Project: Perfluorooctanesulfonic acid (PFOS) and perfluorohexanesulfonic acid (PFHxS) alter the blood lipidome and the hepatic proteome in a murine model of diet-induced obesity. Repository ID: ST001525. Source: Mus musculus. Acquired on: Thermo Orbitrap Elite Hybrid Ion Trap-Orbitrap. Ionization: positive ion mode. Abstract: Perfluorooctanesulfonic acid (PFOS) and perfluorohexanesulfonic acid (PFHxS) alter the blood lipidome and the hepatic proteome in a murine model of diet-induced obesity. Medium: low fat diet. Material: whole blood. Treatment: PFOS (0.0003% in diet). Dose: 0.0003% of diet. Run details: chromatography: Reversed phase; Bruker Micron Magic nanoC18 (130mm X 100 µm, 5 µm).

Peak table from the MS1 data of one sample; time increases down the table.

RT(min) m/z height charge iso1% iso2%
27.21 414.061 2.1e3 - - -
27.21 760.218 2.1e3 1 44 -
27.21 743.193 1.5e3 1 51 -
27.21 653.142 1.5e3 1 39 -
27.21 1110.788 7.3e2 - - -
27.24 612.880 1.8e3 2 59 -
27.24 525.310 1.6e3 3 79 -
27.24 604.366 1.3e3 2 88 -
27.24 623.870 1.0e3 - - -
27.24 615.357 9.9e2 - - -
27.24 374.102 8.0e2 - - -
27.26 530.985 1.3e3 3 80 -
27.26 538.313 7.8e2 - - -
27.32 637.093 7.9e2 - - -
27.32 675.388 7.4e2 - - -
27.36 821.820 8.1e2 - - -
27.42 473.199 8.8e2 - - -
27.46 539.985 1.3e3 3 65 -
27.48 626.380 1.8e3 2 68 -
27.48 545.661 8.9e2 - - -
27.53 634.893 1.6e3 2 67 -
27.53 492.052 1.0e3 - - -
27.53 537.858 7.1e2 - - -
27.59 358.071 8.8e2 - - -
27.59 557.638 8.0e2 - - -
27.59 699.377 7.5e2 - - -
27.62 547.626 7.1e2 - - -
27.64 523.278 8.9e2 - - -
27.64 554.660 8.0e2 3 84 -
27.73 656.906 1.5e3 2 48 -
27.73 648.393 1.2e3 - - -
27.79 401.000 9.0e2 - - -
27.81 399.021 7.9e2 - - -
27.85 415.052 3.5e3 - - -
27.85 469.105 1.3e3 - - -
27.85 421.329 8.5e2 - - -
27.91 833.241 7.2e2 - - -
27.94 430.888 1.1e4 1 9 81
27.94 389.251 6.0e3 1 24 -
27.94 428.891 5.5e3 - - -
27.94 434.882 4.0e3 - - -
27.94 452.870 2.7e3 - - -
27.94 454.867 2.2e3 - - -
27.94 436.879 1.2e3 3 40 -
27.94 456.864 1.1e3 - - -
27.94 452.948 9.0e2 - - -
27.94 488.590 7.7e2 - - -
27.96 367.269 1.3e3 - - -
27.99 670.406 9.2e2 - - -
27.99 447.273 8.0e2 - - -
28.01 374.102 7.6e2 - - -
28.01 678.919 7.5e2 2 78 -
28.10 541.159 8.7e2 - - -
28.10 566.071 7.4e2 - - -
28.12 606.828 1.2e3 2 61 -
28.19 419.995 1.1e3 - - -
28.19 435.235 9.1e2 - - -
28.19 700.932 7.1e2 - - -
28.23 385.147 2.0e3 1 25 -
28.23 467.624 7.9e2 - - -
28.23 761.219 7.8e2 - - -
28.23 414.090 7.3e2 - - -
28.25 554.176 1.4e3 - - -
28.25 416.052 8.6e2 - - -
28.25 529.072 8.2e2 - - -
28.27 419.030 1.0e3 - - -
28.27 816.214 7.9e2 - - -
28.27 420.992 7.3e2 - - -
28.30 487.109 1.9e3 - - -
28.30 488.091 1.4e3 - - -
28.30 377.157 1.2e3 - - -
28.30 410.179 1.1e3 - - -
28.30 415.070 9.1e2 - - -
28.30 390.112 7.5e2 - - -
28.30 417.016 7.1e2 - - -
28.37 476.624 1.3e3 3 74 -
28.37 414.073 1.0e3 - - -
28.37 482.299 9.6e2 - - -
28.37 480.157 9.1e2 - - -
28.37 457.099 8.5e2 - - -
28.37 523.140 7.4e2 - - -
28.40 489.071 1.6e3 - - -
28.40 473.040 8.2e2 - - -
28.40 394.993 7.6e2 - - -
28.42 430.888 1.5e4 - - -
28.42 432.885 1.1e4 1 9 50
28.42 428.891 7.3e3 - - -
28.42 452.870 4.1e3 - - -
28.42 454.867 3.6e3 - - -
28.42 450.873 2.2e3 - - -
28.42 436.879 1.5e3 - - -
28.42 456.864 1.5e3 - - -
28.42 387.235 1.4e3 - - -
28.42 387.199 1.4e3 - - -
28.45 363.022 7.4e2 - - -
28.58 1008.793 7.7e2 - - -
28.74 511.651 9.7e2 - - -
28.74 570.340 8.6e2 - - -
28.77 505.974 7.7e2 - - -
28.82 511.121 9.6e2 - - -
28.82 383.168 9.5e2 - - -
28.88 725.163 8.3e2 - - -
28.93 431.225 1.4e3 - - -
29.12 535.325 1.0e3 - - -
29.12 541.001 9.4e2 3 100 -
29.17 541.159 7.6e2 - - -
29.20 523.114 2.8e3 1 42 -
29.25 493.030 1.2e3 - - -
29.25 374.102 7.8e2 - - -
29.27 550.001 9.6e2 3 92 -
29.31 555.677 1.2e3 3 58 -
29.36 383.080 1.1e3 - - -
29.38 475.251 1.4e3 - - -
29.47 584.275 3.7e3 1 46 -
29.47 606.257 1.6e3 1 39 -
29.47 438.239 7.9e2 - - -
29.47 564.677 7.5e2 - - -
29.49 570.352 1.0e3 3 62 -
29.52 430.888 2.5e4 1 10 81
29.52 428.891 1.2e4 1 8 -
29.52 434.882 7.9e3 1 12 26
29.52 452.870 6.4e3 - - -
29.52 454.867 5.0e3 - - -
29.52 450.873 3.0e3 - - -
29.52 389.251 2.2e3 - - -
29.52 456.864 2.0e3 - - -
29.52 418.280 1.3e3 - - -
29.52 373.220 9.4e2 - - -
29.52 372.319 7.7e2 - - -
29.54 351.141 9.0e2 - - -
29.57 681.228 7.2e2 - - -
29.59 564.140 5.2e3 1 36 -
29.66 585.362 7.5e2 - - -
29.69 413.178 7.1e2 - - -
29.81 599.702 1.0e3 - - -
29.81 594.027 9.4e2 3 90 -
29.81 447.346 7.8e2 - - -
29.81 507.314 7.8e2 - - -
29.83 356.103 2.8e3 1 19 -
29.89 690.159 9.7e2 - - -
29.89 524.133 7.2e2 - - -
29.92 481.064 7.4e2 - - -
29.92 417.040 7.4e2 - - -
29.92 535.188 7.3e2 - - -
29.97 441.072 1.5e3 1 27 -
29.97 609.037 9.5e2 - - -
30.00 452.870 4.4e3 - - -
30.00 454.867 3.6e3 - - -
30.00 450.873 2.6e3 - - -
30.00 389.251 2.3e3 - - -
30.00 456.864 1.7e3 - - -
30.00 436.880 1.3e3 - - -
30.07 411.199 7.2e2 - - -
30.10 558.348 9.6e2 - - -
30.28 414.061 1.6e3 - - -
30.28 353.194 8.8e2 - - -
30.36 361.139 7.4e2 - - -
30.44 399.178 1.3e3 - - -
30.44 602.374 1.1e3 - - -
30.47 383.080 9.7e2 - - -
30.57 369.142 7.9e2 - - -
30.63 432.091 1.7e3 - - -
30.67 646.401 8.2e2 - - -
30.72 447.293 7.2e3 1 24 -
30.72 431.092 2.3e3 - - -
30.74 430.888 1.1e4 1 12 87
30.74 428.891 6.1e3 - - -
30.74 434.882 3.8e3 - - -
30.74 425.311 2.3e3 1 25 -
30.74 442.338 1.6e3 - - -
30.74 450.873 1.2e3 - - -
30.74 436.879 9.4e2 3 71 -
30.78 439.194 9.2e2 - - -
30.87 413.097 2.2e3 - - -
30.87 415.070 1.2e3 - - -
30.87 626.233 7.4e2 - - -
31.00 751.439 1.2e3 1 41 -
31.00 545.081 1.2e3 - - -
31.03 584.356 1.0e3 - - -
31.05 934.947 1.1e3 2 80 -
31.05 432.068 8.1e2 - - -
31.08 413.077 4.1e3 - - -
31.08 431.092 2.5e3 - - -
31.08 490.071 7.7e2 - - -
31.11 441.072 1.5e4 1 26 4
31.11 459.083 5.9e3 1 31 -
31.11 373.220 4.1e3 1 24 -
31.11 513.231 9.2e2 - - -
31.11 541.159 7.5e2 - - -
31.11 625.236 7.1e2 - - -
31.14 481.064 9.0e3 1 26 -
31.14 476.109 2.2e3 1 34 -
31.14 761.219 7.9e2 - - -
31.24 430.888 1.9e4 1 9 88
31.24 428.891 9.0e3 1 6 -
31.24 434.882 6.4e3 - - -
31.24 452.870 5.6e3 - - -
31.24 454.867 4.3e3 - - -
31.24 389.251 3.3e3 - - -
31.24 450.873 3.0e3 - - -
